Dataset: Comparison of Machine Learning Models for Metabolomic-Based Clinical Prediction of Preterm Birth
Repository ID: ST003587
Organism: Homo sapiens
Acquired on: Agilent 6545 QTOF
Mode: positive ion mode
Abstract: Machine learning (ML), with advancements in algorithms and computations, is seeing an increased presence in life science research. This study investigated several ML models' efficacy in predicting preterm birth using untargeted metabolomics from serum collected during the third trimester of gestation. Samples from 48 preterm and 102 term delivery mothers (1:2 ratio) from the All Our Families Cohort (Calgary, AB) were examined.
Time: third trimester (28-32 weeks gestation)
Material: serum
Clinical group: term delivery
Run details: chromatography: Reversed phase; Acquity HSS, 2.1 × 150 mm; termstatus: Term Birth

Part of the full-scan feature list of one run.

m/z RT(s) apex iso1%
157.083 38 7.1e2 -
74.531 44 8.2e2 -
161.029 44 4.9e2 -
74.032 45 1.2e3 -
87.993 45 8.8e2 -
77.009 45 5.7e2 -
105.003 45 2.3e3 -
88.990 45 9.6e2 -
68.982 45 9.0e2 -
200.973 45 5.7e2 -
128.019 46 1.6e3 -
309.165 46 1.5e3 -
133.097 46 1.1e3 -
116.071 46 9.8e2 -
146.165 46 5.3e2 -
295.149 46 5.1e2 -
113.108 46 9.1e2 -
156.077 47 1.1e3 -
310.187 47 9.0e2 -
204.956 47 9.0e2 -
220.935 47 8.5e2 -
288.921 47 1.0e3 -
272.944 47 9.0e2 -
340.931 47 5.8e2 -
189.160 48 2.0e3 -
355.056 48 4.9e2 -
608.873 48 4.9e2 -
169.095 48 1.7e3 -
531.012 48 5.2e2 -
327.051 49 2.3e3 -
212.040 49 1.0e3 -
259.064 49 7.4e2 -
287.070 49 6.8e2 -
395.038 49 5.4e2 -
177.061 49 8.6e2 -
200.041 49 5.1e2 -
906.823 49 2.6e3 -
974.809 49 1.6e3 -
164.920 49 9.1e2 -
736.855 49 9.1e2 -
378.899 49 8.1e2 -
668.867 49 7.6e2 -
446.886 49 7.6e2 -
804.841 49 6.1e2 -
600.880 49 5.6e2 -
572.843 49 5.5e2 -
300.894 49 5.4e2 -
368.881 49 5.4e2 -
242.925 50 3.4e3 -
448.178 50 2.1e3 -
310.912 50 5.3e2 -
488.871 50 2.1e3 -
221.018 51 3.1e3 -
352.896 51 2.9e3 -
420.884 51 2.7e3 -
284.910 51 8.6e2 -
412.852 51 7.8e2 -
232.896 51 7.2e2 -
410.854 51 1.2e3 -
342.868 51 7.4e2 -
552.040 51 7.2e2 -
274.880 51 6.4e2 -
484.053 51 2.5e3 -
673.167 51 5.9e2 -
402.823 51 4.9e2 -
605.181 52 3.4e3 17
208.891 52 1.1e3 -
364.053 52 7.0e2 -
400.825 52 5.7e2 -
206.894 52 1.6e3 -
298.064 52 5.1e2 -
553.167 52 5.0e2 -
391.120 52 4.9e2 -
266.850 53 4.9e2 -
264.852 53 6.9e2 -
392.795 53 5.2e2 -
60.080 54 5.0e2 -
249.107 54 9.9e2 -
137.070 54 4.9e2 -
383.115 55 1.2e3 -
94.065 55 6.2e2 -
490.651 55 5.5e2 -
370.740 55 5.4e2 -
256.821 55 2.7e3 -
254.824 55 2.0e3 -
314.779 55 1.2e3 -
258.817 55 1.1e3 -
129.102 55 9.5e2 -
219.027 55 8.7e2 -
96.922 55 6.4e2 -
156.042 55 4.8e2 -
152.022 55 1.2e3 -
372.737 55 1.1e3 -
430.695 55 9.9e2 -
488.654 55 4.8e2 -
374.734 56 1.1e3 -
432.692 56 8.0e2 -
316.775 56 7.5e2 -
154.059 56 6.9e2 -
312.781 56 7.4e2 -
